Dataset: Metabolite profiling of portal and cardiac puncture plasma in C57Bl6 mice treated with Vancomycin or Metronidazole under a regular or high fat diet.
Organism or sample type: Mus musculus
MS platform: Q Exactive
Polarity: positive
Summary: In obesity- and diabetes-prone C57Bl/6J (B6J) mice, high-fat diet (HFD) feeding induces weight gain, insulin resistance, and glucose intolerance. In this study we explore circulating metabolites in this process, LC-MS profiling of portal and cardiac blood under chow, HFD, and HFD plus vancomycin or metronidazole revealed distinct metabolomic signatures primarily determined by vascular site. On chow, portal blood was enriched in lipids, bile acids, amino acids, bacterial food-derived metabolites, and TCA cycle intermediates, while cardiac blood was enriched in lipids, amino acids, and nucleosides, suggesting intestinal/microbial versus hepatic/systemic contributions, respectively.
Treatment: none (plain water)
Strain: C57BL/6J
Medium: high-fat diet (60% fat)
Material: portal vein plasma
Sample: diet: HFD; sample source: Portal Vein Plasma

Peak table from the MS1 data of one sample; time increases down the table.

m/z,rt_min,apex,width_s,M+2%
163.086,3.91,1.8e5,11,-
168.122,3.92,7.7e5,15,-
89.059,3.92,2.8e5,20,-
499.289,3.94,1.7e5,11,-
252.157,3.95,2.3e5,10,-
86.059,3.96,3.5e5,8,-
498.285,3.97,5.7e5,13,-
448.334,3.97,3.1e5,13,-
755.553,3.98,2.1e5,12,-
480.275,3.99,5.0e5,13,-
146.059,3.99,3.5e5,8,-
477.355,3.99,2.3e5,11,-
121.039,4.01,1.3e6,9,-
285.088,4.04,2.5e5,13,-
284.205,4.05,4.1e5,13,-
267.178,4.05,1.0e6,13,-
284.052,4.05,1.7e5,11,-
136.061,4.06,7.4e5,12,-
107.052,4.06,3.7e5,11,-
354.064,4.06,3.3e5,11,-
130.158,4.07,6.2e5,10,-
184.985,4.08,2.0e5,47,-
250.081,4.08,1.9e5,11,-
147.050,4.08,1.8e5,7,-
130.049,4.09,1.3e6,13,-
202.106,4.09,4.6e5,10,-
133.054,4.09,3.9e5,5,-
251.089,4.09,3.8e5,12,-
275.183,4.09,2.9e5,1,-
187.095,4.09,2.8e5,9,-
86.096,4.09,2.5e5,3,-
273.167,4.09,2.3e5,1,-
123.080,4.09,1.9e5,14,-
257.172,4.09,1.9e5,1,-
194.047,4.09,1.3e6,8,-
188.073,4.09,1.1e6,23,-
190.106,4.09,4.9e5,10,-
189.061,4.09,3.7e5,16,-
183.075,4.09,3.4e5,8,-
146.055,4.09,2.9e5,4,-
178.052,4.09,2.7e5,4,-
138.090,4.09,2.3e5,8,-
115.045,4.09,1.9e5,2,-
171.101,4.09,1.8e5,18,-
658.504,4.09,1.8e5,9,-
115.045,4.10,2.7e5,3,-
503.866,4.10,4.0e5,3,-
441.828,4.10,2.9e5,10,-
325.219,4.10,2.1e5,11,-
632.165,4.10,2.1e5,8,-
666.127,4.10,1.7e5,8,-
679.121,4.11,1.7e6,7,-
219.075,4.11,2.1e5,41,-
133.068,4.11,2.3e5,7,-
698.208,4.11,2.0e5,9,-
133.055,4.12,8.1e5,4,-
178.118,4.13,1.4e6,6,-
616.171,4.13,1.3e6,10,-
147.076,4.13,6.1e5,9,-
681.119,4.13,5.8e5,7,-
667.135,4.13,5.2e5,9,-
697.205,4.13,4.7e5,9,-
664.156,4.13,3.1e5,5,-
134.066,4.13,1.9e5,8,-
748.223,4.13,5.5e5,5,-
342.246,4.13,4.8e5,10,-
214.179,4.13,4.3e5,8,-
748.534,4.13,1.9e5,7,-
155.042,4.14,1.8e6,6,-
265.112,4.14,9.5e5,5,-
134.057,4.14,9.0e5,8,-
441.327,4.14,5.1e5,10,-
499.368,4.14,4.3e5,10,-
232.189,4.14,2.9e5,7,-
670.120,4.14,2.0e5,5,-
700.131,4.14,2.0e5,5,-
718.161,4.14,1.7e5,4,-
749.226,4.14,2.6e5,4,-
652.148,4.14,2.3e5,8,-
669.175,4.15,1.1e6,9,35
682.121,4.15,3.6e5,7,-
412.306,4.15,1.9e5,9,-
72.044,4.15,2.6e5,9,-
498.762,4.15,2.2e5,7,-
360.066,4.15,1.8e5,6,-
478.792,4.16,1.1e6,7,-
717.158,4.16,3.8e5,6,-
162.054,4.16,2.8e5,9,-
470.849,4.16,2.8e5,11,-
496.764,4.16,2.6e5,6,-
458.329,4.16,1.9e5,7,-
479.830,4.17,3.0e6,11,-
484.785,4.17,1.0e6,6,-
194.065,4.17,9.9e5,12,-
478.836,4.17,8.9e5,11,-
474.840,4.17,3.1e5,11,-
73.039,4.17,4.5e5,9,-
369.349,4.17,3.1e5,1,-
100.111,4.18,2.1e5,37,-
510.203,4.18,1.8e5,4,-
115.046,4.18,3.8e5,4,-
115.046,4.18,2.6e5,2,-
104.045,4.19,2.1e5,6,-
699.204,4.19,1.8e5,8,-
267.057,4.19,1.4e6,9,-
130.060,4.19,5.5e5,13,-
470.348,4.19,4.5e5,11,-
400.288,4.19,3.2e5,7,-
344.225,4.19,2.2e5,57,-
240.179,4.19,2.1e5,6,-
116.047,4.20,4.4e5,9,-
115.045,4.20,3.8e5,2,-
528.389,4.20,1.9e5,5,-
85.039,4.21,2.3e5,13,-
287.108,4.21,1.4e6,7,-
158.080,4.21,8.2e5,6,-
505.864,4.22,4.4e5,5,40
503.866,4.22,5.2e5,5,-
480.833,4.22,2.5e5,11,-
501.867,4.22,2.0e5,5,-
177.038,4.23,1.3e6,7,-
310.184,4.23,8.9e5,7,-
218.065,4.23,7.3e5,7,-
503.048,4.23,2.7e5,28,-
495.060,4.23,2.1e5,28,-
159.028,4.23,2.8e6,8,-
715.057,4.23,1.4e6,33,-
282.153,4.23,1.1e6,7,-
444.054,4.23,9.7e5,31,-
204.086,4.23,8.7e5,10,-
212.148,4.23,4.4e5,11,-
247.116,4.23,4.2e5,7,-
176.091,4.23,3.1e5,6,-
271.090,4.23,3.0e5,10,-
450.045,4.23,2.9e5,31,-
234.132,4.23,2.8e5,9,-
229.106,4.23,1.9e5,8,-
389.054,4.23,1.8e5,29,-
144.065,4.24,4.5e5,11,-
95.012,4.24,4.4e5,7,-
497.057,4.24,5.5e5,29,-
164.037,4.24,4.2e5,9,-
212.076,4.24,1.9e5,6,-
202.070,4.25,6.2e5,10,-
113.023,4.25,3.6e5,8,-
200.054,4.25,3.0e5,8,-
216.085,4.25,1.6e6,12,-
246.078,4.25,5.5e5,9,-
248.093,4.25,5.4e5,8,-
198.075,4.25,3.8e5,10,-
147.050,4.25,1.9e5,10,-
85.028,4.25,7.0e5,10,-
184.059,4.25,5.5e5,13,-
133.085,4.25,3.3e5,12,-
123.007,4.25,2.6e5,8,-
136.039,4.25,2.0e5,7,-
196.125,4.26,6.2e5,10,-
217.103,4.27,7.8e5,6,-
393.048,4.27,4.3e5,30,-
179.044,4.27,3.9e5,9,-
166.049,4.27,2.2e5,10,-
155.044,4.27,5.1e5,7,-
154.060,4.27,4.4e5,10,-
264.088,4.28,4.0e5,9,-
209.054,4.28,1.3e6,9,-
250.986,4.28,2.9e5,15,-
180.101,4.28,2.0e5,7,-
397.924,4.29,3.0e5,8,-
286.101,4.29,2.5e5,9,-
338.047,4.30,1.7e6,30,-
186.075,4.30,6.4e5,9,-
179.040,4.30,5.4e5,28,-
283.048,4.30,3.7e5,27,-
242.064,4.30,1.9e5,9,-
224.127,4.31,2.0e5,8,-
287.042,4.31,3.5e5,28,-
168.065,4.32,2.6e5,9,-
154.068,4.33,4.5e5,6,-
336.050,4.33,9.1e5,30,-
286.074,4.33,6.4e5,8,-
177.042,4.33,5.5e5,28,-
285.045,4.33,5.5e5,28,-
719.052,4.33,3.3e5,30,-
709.066,4.34,8.4e5,33,-
138.054,4.34,8.0e5,9,-
342.042,4.34,5.4e5,30,-
395.045,4.34,2.0e5,29,-
181.037,4.34,1.8e5,17,-
152.070,4.35,1.8e5,7,-
463.841,4.35,2.8e5,10,-
446.051,4.36,1.1e6,31,-
492.361,4.36,4.7e5,9,-
521.883,4.36,1.9e5,9,-
554.053,4.36,1.8e5,22,-
210.061,4.36,4.8e5,7,-
158.044,4.36,3.8e5,10,-
434.319,4.36,3.7e5,9,-
222.147,4.36,2.9e5,6,-
266.127,4.36,2.9e5,3,-
118.086,4.37,4.0e5,5,-
176.054,4.37,5.8e5,10,-
463.340,4.38,5.3e5,9,-
285.080,4.38,2.9e5,9,11
552.057,4.38,2.0e5,27,-
246.058,4.38,1.9e5,22,-
550.403,4.38,1.9e5,10,-
434.821,4.38,1.9e5,10,-
340.045,4.38,1.3e6,31,-
521.382,4.38,3.2e5,11,-
553.056,4.38,1.7e5,24,-
153.040,4.38,5.3e5,9,-
262.072,4.38,3.5e5,21,-
263.101,4.38,2.5e5,12,-
150.091,4.38,2.1e5,4,-
173.066,4.39,9.0e5,6,3
285.088,4.39,7.3e5,9,-
253.163,4.39,1.1e6,6,-
261.088,4.39,5.4e5,13,-
270.189,4.39,4.3e5,5,-
289.119,4.39,1.8e5,13,-
523.114,4.40,2.2e5,4,-
275.144,4.41,2.2e5,6,-
714.058,4.41,2.1e5,26,-
301.072,4.41,1.8e5,9,-
302.069,4.42,6.5e5,10,-
328.230,4.42,7.1e5,5,-
311.204,4.43,3.2e5,5,-
386.272,4.44,3.4e5,10,-
444.314,4.44,1.9e5,10,-
274.120,4.46,4.3e5,6,-
121.071,4.47,2.0e6,5,-
474.203,4.48,7.5e5,4,3
214.154,4.48,2.9e5,3,-
74.096,4.48,1.9e6,16,-
102.066,4.48,1.9e6,6,-
74.096,4.50,2.1e6,1,-
383.262,4.51,1.8e5,7,-
239.116,4.52,7.6e5,3,-
188.091,4.52,4.4e5,11,-
143.153,4.52,2.9e5,35,-
572.414,4.52,2.4e5,7,-
302.068,4.52,8.4e5,9,-
514.875,4.52,2.6e5,7,-
550.626,4.52,2.4e5,3,-
301.072,4.52,2.1e5,9,-
456.833,4.54,1.8e5,7,-
514.374,4.54,4.5e5,8,-
485.353,4.54,4.4e5,9,-
543.395,4.54,3.5e5,8,-
456.332,4.55,3.6e5,8,-
130.049,4.57,2.1e6,4,-
220.018,4.58,4.6e5,7,-
427.311,4.58,1.9e5,7,-
190.070,4.58,2.9e6,7,1
134.044,4.58,2.5e5,5,-
146.979,4.58,2.2e5,16,-
140.106,4.59,5.1e5,9,-
139.122,4.60,2.8e5,20,-
130.049,4.61,2.5e6,5,-
180.086,4.61,7.7e5,10,-
176.054,4.61,6.0e5,6,-
145.049,4.61,4.8e5,12,-
127.038,4.61,4.4e5,13,-
141.000,4.61,3.9e5,22,-
162.075,4.61,3.0e5,12,-
122.096,4.61,2.2e5,9,-
137.045,4.61,1.9e5,4,-
172.059,4.61,7.4e5,7,-
83.060,4.61,6.8e5,11,-
256.174,4.61,4.5e5,8,-
148.060,4.61,3.5e5,7,-
163.059,4.61,3.3e5,11,-
167.153,4.61,2.7e5,19,-
76.039,4.61,2.6e5,4,-
275.067,4.61,2.5e5,4,-
203.051,4.61,2.3e5,8,-
204.086,4.61,1.8e5,6,-
79.021,4.62,2.2e6,1,-
332.328,4.62,9.7e5,7,-
102.127,4.62,3.6e5,19,-
81.017,4.62,2.9e5,1,-
536.387,4.62,2.1e5,4,-
565.406,4.62,2.0e5,5,-
304.297,4.62,1.6e6,7,4
118.049,4.62,3.4e5,4,-
706.145,4.62,3.1e5,4,-
171.185,4.62,2.6e5,24,-
276.072,4.63,3.3e5,6,-
186.221,4.63,3.2e5,9,-
259.073,4.63,4.8e5,6,-
262.178,4.63,4.5e5,20,-
261.129,4.63,3.0e5,5,-
228.267,4.63,2.1e5,8,-
368.422,4.64,1.7e5,7,-
74.096,4.64,2.5e6,9,-
97.028,4.65,2.8e5,10,-
168.064,4.66,2.1e5,3,-
130.158,4.66,2.8e6,2,-
391.050,4.66,4.8e5,32,-
144.981,4.66,4.4e5,16,-
448.047,4.66,9.0e5,3,-
80.557,4.66,1.9e5,1,-
442.057,4.67,4.9e5,31,-
713.060,4.67,1.8e6,32,-
83.016,4.68,7.3e5,5,-
139.053,4.68,6.3e5,3,-
501.050,4.68,7.8e5,2,-
160.012,4.68,7.7e5,3,-
711.063,4.70,1.9e6,32,-
480.274,4.70,1.6e6,2,-
499.053,4.70,1.1e6,3,-
157.028,4.70,2.6e6,4,-
130.158,4.70,2.1e6,2,-
126.021,4.70,1.7e6,2,-
498.284,4.70,1.1e6,2,-
640.052,4.70,8.3e5,3,-
168.031,4.71,1.7e6,2,-
226.036,4.71,1.6e6,2,-
533.321,4.71,1.2e6,1,-
464.279,4.72,1.1e6,2,-
161.026,4.73,1.1e6,4,-
180.086,4.74,1.1e6,3,-
259.073,4.75,1.0e6,2,-
408.284,4.75,6.0e5,6,-
160.007,4.76,1.0e6,2,-
160.029,4.76,4.9e5,1,-
160.068,4.76,4.5e5,2,-
218.047,4.78,8.7e5,5,-
239.147,4.78,2.0e6,8,-
640.041,4.78,9.3e5,1,-
284.204,4.78,4.1e5,2,-
157.028,4.79,2.9e6,8,-
160.010,4.79,1.1e6,2,-
157.041,4.79,2.3e6,2,-
159.951,4.80,2.9e5,2,-
204.055,4.81,1.3e6,1,-
391.099,4.81,1.0e6,3,-
616.171,4.82,5.3e5,6,-
408.281,4.82,4.9e5,3,-
640.050,4.83,9.2e5,4,-
372.256,4.83,3.7e5,3,-
160.011,4.84,1.1e6,2,-
160.030,4.85,3.1e5,9,-
408.300,4.87,7.5e5,2,-
533.302,4.87,4.2e5,3,-
122.043,4.87,2.6e5,3,-
81.018,4.87,2.4e6,2,-
138.042,4.89,9.9e5,3,-
157.028,4.89,9.1e5,3,-
640.035,4.90,6.4e5,5,-
366.099,4.90,1.1e6,10,-
160.009,4.91,2.8e5,4,-
157.038,4.92,2.9e5,3,-
146.052,4.92,2.5e5,2,-
159.949,4.93,1.8e5,3,-
163.059,4.94,1.9e6,10,-
139.049,4.94,2.3e5,4,-
271.090,4.94,1.7e6,7,-
533.322,4.94,1.6e6,3,-
462.264,4.94,3.8e5,2,-
480.274,4.95,5.7e5,2,-
498.285,4.95,5.0e5,2,-
172.955,4.95,2.4e5,3,-
516.296,4.95,7.0e5,2,-
386.143,4.95,5.0e5,2,-
298.060,4.95,4.6e5,1,-
640.036,4.95,3.8e5,2,-
81.025,4.96,2.6e6,5,-
383.113,4.96,4.3e5,2,-
410.048,4.96,3.3e5,2,-
290.074,4.96,3.0e5,2,-
130.049,4.97,3.1e5,2,-
205.055,4.97,5.2e5,3,-
160.009,4.97,2.9e5,1,-
244.077,4.98,1.0e6,8,-
269.086,4.98,9.4e5,5,-
365.102,4.98,6.3e5,2,-
127.038,4.98,2.6e6,7,-
204.055,4.98,2.0e6,5,-
360.147,4.98,9.5e5,2,-
162.075,4.98,9.3e5,6,-
109.028,4.98,7.3e5,3,-
616.171,4.98,4.2e5,2,-
325.110,4.98,3.8e5,2,-
160.011,4.98,2.4e5,2,-
97.028,4.99,1.9e6,4,-
344.080,4.99,6.4e5,3,-
651.529,4.99,4.3e5,2,-
204.085,4.99,4.2e5,3,-
652.533,4.99,3.0e5,2,-
154.049,4.99,1.9e6,5,-
136.039,4.99,1.2e6,5,-
177.065,4.99,4.3e5,1,-
275.991,4.99,2.5e5,4,-
219.025,5.00,4.7e5,3,-
144.065,5.00,4.5e5,5,-
625.514,5.00,1.1e6,4,-
79.030,5.00,7.2e5,2,-
200.100,5.00,2.7e5,1,-
99.043,5.01,2.3e5,1,-
